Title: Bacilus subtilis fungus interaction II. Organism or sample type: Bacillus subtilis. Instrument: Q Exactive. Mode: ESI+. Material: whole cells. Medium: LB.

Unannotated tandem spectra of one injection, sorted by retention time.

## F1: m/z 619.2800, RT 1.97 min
large (50-100%): 244.1292 341.1825 | medium (15-50%): 147.0765 506.1867 | small (0-15%): 84.0825 104.0545 120.0827 126.0568 129.1040 130.0518 195.1129 206.1000 227.1029 244.1654 251.1209 263.0636 266.1104 279.1146 376.1696 379.1962 391.1226 409.1339

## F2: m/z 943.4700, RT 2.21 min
large (50-100%): 483.2256 | medium (15-50%): 155.0814 284.1240 370.1429 | small (0-15%): 86.0968 127.0870 215.1389 229.0611 229.1535 256.1294 273.0872 326.1144 327.1298 369.2152 397.2087 439.1974 445.8825 730.3577 784.0170

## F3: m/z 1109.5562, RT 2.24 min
large (50-100%): 314.1707 | medium (15-50%): 217.1187 229.1550 | small (0-15%): 86.0966 126.0555 183.1498 195.1130 199.1075 211.1445 294.1810 296.1606 391.2350 419.2314 427.2550 617.3303 635.3405

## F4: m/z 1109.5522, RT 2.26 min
large (50-100%): 314.1708 | medium (15-50%): 217.1184 | small (0-15%): 86.0965 126.0549 183.1499 211.1438 229.1561 296.1599 391.2357 419.2263 427.2526 617.3304 619.4907 635.3399 693.7877

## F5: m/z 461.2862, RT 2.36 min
large (50-100%): 110.0715 223.1559 251.1513 | medium (15-50%): 178.1342 348.1901 | small (0-15%): 83.0606 86.0966 138.0529 138.0663 166.0614 183.1495 206.1292 211.1444 229.1551 234.1237 319.2131 330.1935 392.2299 433.2928

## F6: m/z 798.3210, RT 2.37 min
large (50-100%): 798.3284 | medium (15-50%): 372.1534 459.1858 | small (0-15%): 86.0965 183.1495 197.1286 211.1451 212.1033 213.1062 275.1007 290.1488 362.1331 388.1501 397.1848 427.1273 433.1695 441.1765 570.2957 681.3335 711.2990 736.3253 780.3215

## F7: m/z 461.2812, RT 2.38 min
large (50-100%): 110.0714 461.2747 | medium (15-50%): 178.1341 223.1558 251.1531 348.1899 | small (0-15%): 86.0966 138.0529 138.0665 154.0841 166.0612 183.1494 206.1291 211.1444 233.1245 234.1238 235.1055 319.2130 330.1932 392.2292 433.2929

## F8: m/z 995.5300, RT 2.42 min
large (50-100%): 110.0716 312.1918 346.1517 363.1783 474.2100 684.3509 | medium (15-50%): 155.0932 181.0977 191.0820 215.1395 266.1243 446.2176 995.5233 | small (0-15%): 209.0922 226.1197 300.1483 419.3545 571.2635 587.2855 656.3500 715.2222 726.7820

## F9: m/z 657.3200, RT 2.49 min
large (50-100%): 657.3179 | medium (15-50%): 556.2751 595.3229 | small (0-15%): 84.0449 86.0965 110.0714 129.1024 183.1499 195.1142 203.1025 215.1400 229.1562 230.0763 231.0766 274.1524 316.1635 336.1544 362.1684 459.2229 510.2706 613.3000 639.3124

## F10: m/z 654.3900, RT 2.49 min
large (50-100%): 427.2559 | medium (15-50%): 86.0967 183.1495 211.1445 229.1551 326.2076 | small (0-15%): 98.0603 126.0553 167.1183 183.1136 195.1129 200.1395 215.1398 216.0984 228.1349 233.1506 244.1297 308.1964 312.1894 325.1875 330.2023 409.2462

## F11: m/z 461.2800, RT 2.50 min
large (50-100%): 461.2764 | medium (15-50%): 251.1352 364.2217 | small (0-15%): 86.0949 110.0696 138.0508 154.0842 178.1346 219.1103 223.1558 233.1262 246.1218 318.1790 318.2153 328.2001 346.1737 346.2112 348.1902 364.1862 433.2811

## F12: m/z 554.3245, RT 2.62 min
large (50-100%): 229.1551 326.2078 | medium (15-50%): 230.1584 327.2107 | small (0-15%): 86.0966 98.0600 126.0551 155.1181 167.1182 183.1495 195.1132 200.1395 201.1236 201.1427 213.1234 217.1187 228.1341 229.1183 554.3283

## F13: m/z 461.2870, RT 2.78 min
large (50-100%): 110.0714 223.1557 251.1504 | medium (15-50%): 178.1341 | small (0-15%): 83.0606 86.0966 138.0663 166.0613 183.1494 206.1291 211.1444 234.1241 319.2131 330.1924 348.2038 392.2299 433.2926 461.2876

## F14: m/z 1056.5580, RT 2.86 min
large (50-100%): 155.0816 284.1241 | medium (15-50%): 256.1301 369.2125 397.2090 843.4366 | small (0-15%): 84.0441 86.0966 89.8711 91.9315 127.0869 155.9920 166.0576 169.0973 185.1655 186.1244 197.1286 300.1577 496.2787 593.2878 625.3222 642.2900

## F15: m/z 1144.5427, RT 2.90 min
large (50-100%): 1144.5458 | medium (15-50%): 369.1876 865.4612 | small (0-15%): 131.0085 132.1627 159.0509 167.8590 230.0880 241.0399 274.7446 296.0998 484.2130 523.2624 655.3200 911.0113 1028.4041 1090.4084

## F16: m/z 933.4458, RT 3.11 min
large (50-100%): 933.4479 | small (0-15%): 199.0461 216.0733 273.1191 282.1188 289.0942 296.0996 330.1413 365.1943 381.1890 383.2036 421.1855 425.1796 427.1934 501.2471 540.2203 655.3240 671.3155 682.6210 683.3191 705.3006 871.4519

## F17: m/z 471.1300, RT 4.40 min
large (50-100%): 143.0018 161.0125 185.0124 443.1384 471.1333 | medium (15-50%): 98.9755 116.9861 203.0231 237.0436 263.0594 351.0758 425.1281 | small (0-15%): 105.0700 124.9911 134.9965 166.0177 245.0490 251.0590 281.0695 305.0678 461.1501 466.1555

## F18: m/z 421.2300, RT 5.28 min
large (50-100%): 421.2333 | medium (15-50%): 146.9820 321.1442 | small (0-15%): 93.9729 180.1786 221.0559

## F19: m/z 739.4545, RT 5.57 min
large (50-100%): 198.9746 739.4514 | small (0-15%): 82.9454 176.9932 216.9853 287.1978 423.1874 439.3799 679.4212 681.4258

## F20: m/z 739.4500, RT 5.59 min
large (50-100%): 198.9746 739.4509 | medium (15-50%): 679.4153 | small (0-15%): 176.9929 216.9856 287.1953 423.1888 475.2407 681.4247

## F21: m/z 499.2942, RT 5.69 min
large (50-100%): 335.2193 387.2263

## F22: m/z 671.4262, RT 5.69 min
large (50-100%): 343.2021 361.2107 421.2562 671.4272 | medium (15-50%): 261.1359 297.1949 299.2116 315.2076 332.1820 388.2459 | small (0-15%): 108.0172 157.8206 161.8446 171.0652 256.2067 270.1852 300.1962 316.1903 325.1935 379.2246 435.2842 530.3452

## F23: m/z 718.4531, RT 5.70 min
large (50-100%): 718.4514 | medium (15-50%): 195.0031 486.2845 546.3049 658.4319 | small (0-15%): 138.0473 153.8423 196.0064 242.1544 243.1385 260.1660 288.1595 306.1714 334.1659 342.2142 374.1584 388.2256 434.1786 474.4022 524.4766 598.4084 606.3238

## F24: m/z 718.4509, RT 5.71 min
large (50-100%): 718.4513 | medium (15-50%): 195.0029 658.4287 | small (0-15%): 95.0856 196.0072 242.1543 270.1499 288.1590 342.2192 370.2145 374.1586 388.2247 434.1788 444.2850 462.2962 486.2837 500.3450 524.4770 546.2994 598.4079 606.3253 681.4399

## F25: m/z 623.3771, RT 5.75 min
large (50-100%): 239.0916 623.3772 | medium (15-50%): 193.0862 221.0810 257.1020 | small (0-15%): 149.0963 165.0913 175.0755 177.0911 211.0968 251.1399 279.1337 297.1440 313.1641 391.2593 409.2711 451.2295 511.2532 521.3955 539.4037 563.3596

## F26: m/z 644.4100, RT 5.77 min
large (50-100%): 644.4146 | medium (15-50%): 472.2673 584.3928 | small (0-15%): 185.0819 208.2115 240.1976 256.1346 274.1431 293.1724 320.1465 342.1310 360.1421 518.9768 532.2911 600.7026

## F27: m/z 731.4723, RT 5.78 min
large (50-100%): 731.4781 | medium (15-50%): 671.4589 | small (0-15%): 122.0055 195.0032 231.1497 285.1318 367.1072 559.3343 601.4135 649.4799

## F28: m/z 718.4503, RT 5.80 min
large (50-100%): 718.4506 | medium (15-50%): 195.0032 334.1652 | small (0-15%): 75.9634 96.8725 119.9483 130.8693 253.1672 260.1624 262.1797 270.1502 288.1595 292.1537 501.9821 506.3624 658.4359

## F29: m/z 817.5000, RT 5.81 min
large (50-100%): 817.4946 | medium (15-50%): 757.4968 | small (0-15%): 81.9121 126.1594 467.3370 645.3458 656.8945

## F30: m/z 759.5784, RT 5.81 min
large (50-100%): 759.5766 | medium (15-50%): 647.4504 | small (0-15%): 88.0059 131.1443 188.0464 288.2177 293.1737 305.0987 405.1885 423.2028 428.5092 515.7200 517.3187 519.9140 535.3253 659.9700 703.7729

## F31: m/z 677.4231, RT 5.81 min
large (50-100%): 677.4237 | small (0-15%): 105.9520 233.0817 235.0972 261.0777 265.1443 279.0852 292.1544 297.0960 390.2389 393.1525 445.2588 482.4307 505.2776 565.2992 569.9569 617.4030

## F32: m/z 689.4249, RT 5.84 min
large (50-100%): 689.4227 | medium (15-50%): 259.1328 629.4043 | small (0-15%): 98.9121 108.0330 195.0024 213.1284 223.1129 231.1389 241.1229 269.1176 277.1430 287.1285 305.1385 323.1478 341.9169 345.1348 396.3109 457.2601 517.2773 569.3788 577.2959

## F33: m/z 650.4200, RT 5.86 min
large (50-100%): 205.0859 223.0964 590.4014 | medium (15-50%): 206.0895 224.1003 284.1490 326.1602 344.1690 456.2970 478.2769 568.4207 | small (0-15%): 161.0963 165.0918 177.0909 182.0817 266.1383 304.1512 360.2162 382.2270 396.2773 438.2860 508.4085

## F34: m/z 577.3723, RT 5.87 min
large (50-100%): 577.3730 | medium (15-50%): 465.2454 | small (0-15%): 81.9499 364.1270 413.4854

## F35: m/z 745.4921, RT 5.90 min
large (50-100%): 745.4934 | medium (15-50%): 277.1548 685.4774 | small (0-15%): 142.1775 231.1501 242.1177 249.1598 250.1459 278.1400 295.1654 333.2178 336.1809 337.1781 379.2231 389.2767 439.2458 491.3496 551.3710 573.3491 603.4769 625.4493 663.4950

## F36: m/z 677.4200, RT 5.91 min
large (50-100%): 677.4249 | medium (15-50%): 617.4020 | small (0-15%): 207.9812 238.2085 297.9359 505.2794 534.4554 535.1234 546.0292

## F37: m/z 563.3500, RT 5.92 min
large (50-100%): 563.3514 | medium (15-50%): 179.0709 197.0812 503.3336 | small (0-15%): 92.9870 101.0259 113.8544 133.0656 151.0755 239.0920 279.0843 286.3356 391.2114 451.2326

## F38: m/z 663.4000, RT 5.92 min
large (50-100%): 663.4047 | small (0-15%): 91.9256 180.1156 187.0749 205.0857 221.0802 233.0804 247.0586 249.1586 251.0909 295.1621 297.1334 333.2160 379.2255 491.3466 495.2674 510.1793 551.2840 551.3665 592.8073 603.3904

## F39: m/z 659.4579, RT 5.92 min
large (50-100%): 599.4401 659.4549 | medium (15-50%): 223.1445 269.1495 | small (0-15%): 139.1231 228.1391 251.1399 252.1240 275.1471 292.1546 293.1571 331.1999 333.1417 335.2686 353.2079 357.2518 381.2755 443.3242 465.3331 487.3180 547.3400 577.4584

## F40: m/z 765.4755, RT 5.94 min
large (50-100%): 765.4760 | medium (15-50%): 265.1071 283.1174 521.3974 | small (0-15%): 107.0500 167.0700 173.0970 191.1079 201.0912 203.1068 219.1022 221.1184 237.1127 247.0968 339.1809 504.6754 533.3035 593.3281 645.4367 705.4557

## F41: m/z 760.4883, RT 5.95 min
large (50-100%): 237.1105 293.1726 700.4766 | medium (15-50%): 270.1496 283.1169 288.1595 316.1552 320.1493 335.2201 338.1604 588.3526 644.4185 648.4521 | small (0-15%): 220.0735 242.1549 265.1078 274.1445 302.1378 334.1648 344.1844 362.1595 421.2573

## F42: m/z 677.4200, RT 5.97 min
large (50-100%): 677.4246 | medium (15-50%): 279.0862 297.0966 617.4034 | small (0-15%): 187.0756 189.0913 191.0702 205.0862 207.1017 215.0702 217.0865 219.0655 233.0812 235.0970 237.0761 251.0917 255.0865 261.0760 293.1715 505.2780 561.3390 565.2977

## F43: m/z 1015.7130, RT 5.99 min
large (50-100%): 1015.7097 | medium (15-50%): 685.4678 703.4722 | small (0-15%): 264.7494 335.2186 353.2289 525.7089 652.0466 777.6172 966.9561 977.0420

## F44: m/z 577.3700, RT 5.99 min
large (50-100%): 223.1445 269.1495 | medium (15-50%): 139.1232 353.2078 381.2752 465.3337 577.3703 | small (0-15%): 205.1340 241.1552 251.1392 252.1221 307.2014 335.1964 335.2687 465.2383 465.2606

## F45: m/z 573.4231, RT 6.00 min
large (50-100%): 573.4230 | medium (15-50%): 247.1048 532.2653 | small (0-15%): 80.0475 149.9267 198.2381 248.0890 263.7931 266.1364 359.2313 385.3253 461.2986

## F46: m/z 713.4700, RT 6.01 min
large (50-100%): 713.4734 | medium (15-50%): 305.1486 518.2712 630.3997 | small (0-15%): 128.9493 181.0745 193.1336 277.1542 312.7895 323.1628 365.1948 458.2557 512.3914 542.3857 570.3818 588.2083 602.3995 629.4088

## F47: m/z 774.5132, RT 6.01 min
large (50-100%): 774.5134 | medium (15-50%): 288.1592 714.4926 | small (0-15%): 226.1236 242.1540 243.1386 244.1702 260.1646 261.1481 270.1489 298.1418 306.1696 316.1547 334.1648 352.1762 430.2203 486.2824 519.2930 542.3459 602.3676 654.4704 662.3881

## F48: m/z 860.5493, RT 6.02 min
large (50-100%): 860.5524 | medium (15-50%): 314.1754 | small (0-15%): 178.1193 268.1683 286.1829 296.1641 330.0662 332.1866 342.1708 360.1820 378.1920 389.2880 800.5299

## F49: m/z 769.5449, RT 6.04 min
large (50-100%): 769.5374 | medium (15-50%): 334.1649 352.1759 408.2389 421.2556 | small (0-15%): 153.0546 242.1557 243.1383 260.1656 261.1513 270.1479 288.1609 306.1702 316.1553 317.2226 343.2070 389.2079 430.2969 445.2687 486.3557 605.4045 709.5117

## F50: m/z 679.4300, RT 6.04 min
large (50-100%): 679.4393 | medium (15-50%): 239.0912 538.4921 | small (0-15%): 193.0866 211.0965 221.0822 257.1009 449.4807 606.4508 619.4211 667.6329

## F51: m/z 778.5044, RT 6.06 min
large (50-100%): 778.5012 | medium (15-50%): 208.0971 226.1088 254.1023 259.0968 277.1071 295.1177 310.1645 524.3592 636.4838 718.4811 | small (0-15%): 231.1021 249.1126 260.1013 278.1107 282.1709 296.1192 338.2330 366.2267 394.2253 440.2995 696.5098

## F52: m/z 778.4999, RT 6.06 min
large (50-100%): 778.5004 | medium (15-50%): 254.1019 718.4850 | small (0-15%): 208.0974 226.1079 231.1028 236.0904 259.0969 277.1078 278.1097 282.1693 295.1180 296.1200 310.1636 320.7301 338.2307 381.2242 432.4448 524.3596 636.4843 696.5038 773.3898

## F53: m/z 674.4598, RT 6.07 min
large (50-100%): 674.4617 | medium (15-50%): 208.1333 237.1104 250.1441 293.1729 | small (0-15%): 267.1527 270.0039 291.0295 294.1335 312.1450 335.2218 349.2351 391.2843 421.2553

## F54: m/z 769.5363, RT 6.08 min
large (50-100%): 421.2567 769.5369 | medium (15-50%): 317.2216 477.3186 | small (0-15%): 105.0551 153.0545 171.0657 217.1705 303.2082 309.1299 334.1651 343.2006 345.2187 352.1726 388.2455 389.2079 417.2985 430.2922 486.3570 597.3865 605.4025 709.5070

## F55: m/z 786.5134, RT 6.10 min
large (50-100%): 786.5139 | medium (15-50%): 254.1543 282.1486 300.1592 346.1655 726.4932 | small (0-15%): 173.0602 226.1590 227.1434 255.1382 256.1704 272.1648 273.1488 301.1434 310.1431 318.1703 328.1544 364.1760 442.2201 554.3458 614.3683 666.4719

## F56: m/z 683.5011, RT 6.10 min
large (50-100%): 519.3663 683.4984 | medium (15-50%): 335.2192 | small (0-15%): 262.1443 308.1488 391.2828 407.2399 430.2940 571.3735

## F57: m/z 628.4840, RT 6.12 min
large (50-100%): 225.0761 322.1649 | medium (15-50%): 207.0654 | small (0-15%): 133.0648 161.0592 179.0704 189.0548 192.0658 243.0862 258.1487 276.1590 281.1375 299.1488 304.1540 411.2750 434.2906

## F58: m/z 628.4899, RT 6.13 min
large (50-100%): 225.0761 322.1650 | medium (15-50%): 207.0656 276.1607 281.1389 299.1494 304.1535 434.2917 | small (0-15%): 133.0645 148.0752 161.0598 179.0706 189.0553 192.0657 197.0795 243.0865 322.2220 337.1992 411.2726 442.3048 456.2766 568.3947

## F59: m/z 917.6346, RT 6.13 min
large (50-100%): 917.6324 | medium (15-50%): 259.0972 305.1013 | small (0-15%): 215.1091 241.0853 243.1004 261.1123 269.0833 273.0714 287.0920 315.0836 323.8365 333.0964 351.1087 633.3685 745.4849 857.6063

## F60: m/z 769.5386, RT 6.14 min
large (50-100%): 303.2063 332.1835 345.2181 388.2476 769.5353 | medium (15-50%): 389.2075 | small (0-15%): 132.8826 144.8098 194.1180 276.1200 303.1689 317.1870 317.2218 343.2048 407.2163 419.1411 421.2565 477.3197 500.2914 519.3618 545.3854
